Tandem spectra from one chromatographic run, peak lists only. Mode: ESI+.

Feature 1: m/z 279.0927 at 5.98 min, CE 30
279.0930:999
149.0231:179
121.8849:77
151.0917:76
97.0097:74
219.0101:72

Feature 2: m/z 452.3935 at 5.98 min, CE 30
89.0601:999
302.7855:815
130.1610:728
234.8889:709
148.1015:673
76.9275:652
155.9617:646
136.0353:639
121.0701:627

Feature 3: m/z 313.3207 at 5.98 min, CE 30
302.7846:999
313.3204:376
172.1691:323
63.8921:280
69.9570:270
67.0379:246

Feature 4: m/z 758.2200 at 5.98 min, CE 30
302.7875:999
730.3401:894
225.0432:843
62.0063:777
466.1238:716
245.0933:698
104.9461:688
111.8833:635
157.9144:606
80.0568:587

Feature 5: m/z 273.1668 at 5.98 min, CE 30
273.1665:999
255.1732:168
205.8757:156
62.0466:155
148.1873:143

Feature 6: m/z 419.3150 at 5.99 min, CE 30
302.7918:999
379.2174:698
232.2686:666
341.7021:581

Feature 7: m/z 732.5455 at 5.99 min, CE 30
384.3249:999
302.8013:831
701.4813:705
302.7812:691
89.0601:592
209.8573:427
369.8091:412
194.8064:392
693.4764:384
75.9197:364
318.9076:363

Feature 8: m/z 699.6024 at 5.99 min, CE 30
384.3263:999
400.3190:659
142.9689:598
307.9360:584
263.2797:548
340.0794:547
97.0992:543
357.3816:537
267.8475:506
181.9404:490

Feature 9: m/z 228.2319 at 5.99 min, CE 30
228.2320:999
214.9520:309
205.0393:304
214.9411:299
149.0594:207
163.9643:203
80.9442:172
61.9830:163
191.1957:155
61.9846:147
204.1599:144
103.8800:141
100.0735:134
72.8787:121

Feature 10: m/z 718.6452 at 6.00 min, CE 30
302.7870:999
394.9538:923
268.2200:857
304.3084:848
546.5745:786
396.8783:691

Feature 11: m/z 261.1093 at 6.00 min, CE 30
261.1103:999
185.8503:380
90.9218:352
188.0112:340
199.1505:329
132.8389:326
203.0424:318
182.2321:316
197.1133:305

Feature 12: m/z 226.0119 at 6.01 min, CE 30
161.9691:999
184.9851:431
103.0756:358
143.9587:354
62.0742:324
222.2140:314
179.0924:311
162.1668:287
194.1340:248
177.9164:247

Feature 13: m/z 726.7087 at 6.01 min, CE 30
302.7934:999
364.3549:401
62.0912:371
86.0806:282
84.0930:263
279.2026:241
62.0892:235

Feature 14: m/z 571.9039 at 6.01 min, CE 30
89.0600:999
290.1585:765
180.9134:744
165.0603:738
111.9230:686
182.0107:680
143.0834:661
93.0043:653
101.9837:628
397.2392:623
59.0322:578

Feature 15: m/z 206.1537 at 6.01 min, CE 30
206.1537:999
183.0385:76
93.1209:62

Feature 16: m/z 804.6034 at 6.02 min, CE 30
302.7913:999
684.8506:768
677.8635:768
60.0082:754
698.5244:752
195.1706:698
147.1363:665
109.9383:643
225.1913:643

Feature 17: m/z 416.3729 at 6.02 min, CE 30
211.0977:999
302.7877:296
211.0857:233
252.9067:136
211.0768:135
117.0075:126
331.3542:114
96.0247:114
165.1011:103

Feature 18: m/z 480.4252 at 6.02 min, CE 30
302.7913:999
464.2333:963
117.8396:804
349.6957:800
65.0933:733

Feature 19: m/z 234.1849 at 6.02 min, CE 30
234.1847:999
188.0909:111
187.0687:105
98.0867:93
94.0153:91
188.8020:88
161.8326:88
73.9963:85
107.8544:83
67.9160:82
68.8815:82
84.9748:80
139.9313:80

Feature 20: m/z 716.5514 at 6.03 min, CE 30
302.7953:999
89.0600:675
701.3628:393
133.0858:385
85.0689:303
99.8994:295
82.0403:288
100.1230:279
54.0330:266
201.8667:263

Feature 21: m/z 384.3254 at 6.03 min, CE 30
211.1648:999
211.1772:289
302.7981:247
105.0701:206
302.7809:204
131.9410:145
62.0609:132
66.9455:132
146.9225:129
163.1187:128

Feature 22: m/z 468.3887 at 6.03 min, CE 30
346.6957:999
133.0855:916
89.0601:900
58.0030:883
310.7562:877
192.8276:833
59.8902:726
112.0761:724
52.9865:723
204.7582:723
233.1716:703

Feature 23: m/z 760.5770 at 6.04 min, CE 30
215.1411:999
384.3244:928
401.3535:391
541.5766:321
326.7323:284
662.1388:276
278.9970:262
284.3317:253

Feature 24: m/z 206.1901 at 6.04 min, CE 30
206.1898:999
183.0375:136
51.0386:117
115.8448:99
182.8026:99
53.9671:92
108.1285:84

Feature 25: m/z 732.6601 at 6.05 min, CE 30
214.9760:999
384.3244:425
214.9868:399
89.0600:391
133.0855:337
110.0024:319
264.9529:315
219.7483:304
107.9282:297
400.6867:265

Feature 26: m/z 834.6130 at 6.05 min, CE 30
210.7998:999
302.7952:329
210.8132:145
133.0856:130
457.5531:121
167.8846:120
542.9457:119
667.0236:111
549.9343:110
62.0806:108
803.9532:103
269.1230:99
525.2380:98
234.1230:96
89.9554:91
103.9491:90
100.0633:86
221.1589:84

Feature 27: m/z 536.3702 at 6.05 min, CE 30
214.6609:999
302.7921:357
78.4264:306
442.9716:293
69.5938:256
271.3691:254
95.6968:249
179.7578:249
97.0992:238
50.3284:229
73.1560:216

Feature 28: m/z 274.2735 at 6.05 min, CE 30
274.2736:999
210.8459:335
210.8165:32
266.9501:29
137.0991:29
91.0409:27

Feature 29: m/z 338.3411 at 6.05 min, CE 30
302.7898:999
79.9869:632
201.7700:558
66.0558:519

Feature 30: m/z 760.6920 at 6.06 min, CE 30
384.3256:999
89.0600:388
709.7902:311
355.2995:273
401.3517:256
461.4925:250
133.0855:239
415.8867:220
344.3923:214
686.5953:213
462.4331:212
259.8842:211
61.9863:205
440.3543:204
435.9720:202
251.2651:202
118.0816:201
76.0003:190
54.9787:183
94.9468:183

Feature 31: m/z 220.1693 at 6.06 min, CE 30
220.1692:999
94.1100:86
178.9932:86
103.0741:80
107.8959:77

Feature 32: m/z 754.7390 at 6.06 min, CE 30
74.0969:999
302.7880:623
473.3930:566
62.0731:563
282.0599:551
733.8334:548
540.5773:542
75.9669:503

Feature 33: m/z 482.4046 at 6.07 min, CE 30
215.0423:999
89.0600:903
133.0858:754
302.7860:398
415.1415:378
308.2415:374
411.2155:339
393.7678:318
185.8089:314
340.0900:308
181.0806:296
136.1716:269

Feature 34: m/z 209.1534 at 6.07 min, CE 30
209.1535:999
149.0231:445
62.0829:390
84.9602:343
128.8695:301
50.9947:290
73.8754:272
142.8136:265
68.9533:241

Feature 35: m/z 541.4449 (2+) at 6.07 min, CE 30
302.7923:999
702.0720:428
381.7997:299
117.5397:295
438.0203:292
102.8392:285
631.5792:277
735.4932:275
1048.7463:263
673.5338:249
262.8238:241
351.9652:241
164.4359:230
352.9235:229
735.9738:229
75.6380:223
128.1580:220
101.0754:200
126.2593:194

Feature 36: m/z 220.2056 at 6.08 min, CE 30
220.2055:999
210.9250:621
210.9379:357
62.0733:151
215.0885:112
106.0628:97
85.0097:87
187.1157:84
61.0020:82

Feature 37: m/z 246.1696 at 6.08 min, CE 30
214.7741:999
214.7622:771
169.0860:542
151.8764:538
180.1087:487
64.9142:438
234.0591:413

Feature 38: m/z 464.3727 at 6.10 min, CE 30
302.7983:999
302.7780:490
399.0702:328
136.8784:307
456.2610:292
74.0969:291
87.0566:287
214.7728:278
159.1284:271
157.1529:262
265.0360:253
60.9694:250
76.9978:247

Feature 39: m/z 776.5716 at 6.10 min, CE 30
302.7970:999
62.0927:708
89.0600:494
447.8018:390
516.7037:363
74.0968:359
174.0646:359
232.2075:350
74.9088:338

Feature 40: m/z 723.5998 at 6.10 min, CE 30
723.5992:999
210.9183:502
302.7947:120
250.9090:55
440.1928:50
163.8125:47
52.0152:46
257.8622:46
62.0739:44
155.9177:44
367.1441:43
217.2581:41
398.3248:41
397.9323:40
138.0627:39
53.0738:37

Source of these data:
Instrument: Thermo Q Exactive HF-X Orbitrap
Run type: pooled QC
Method: data-dependent MS2, positive mode
This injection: chromatography: Reversed phase; Thermo Accucore C30 (150 x 2.1mm,2.6um); material: Hep3B Cells
Dataset: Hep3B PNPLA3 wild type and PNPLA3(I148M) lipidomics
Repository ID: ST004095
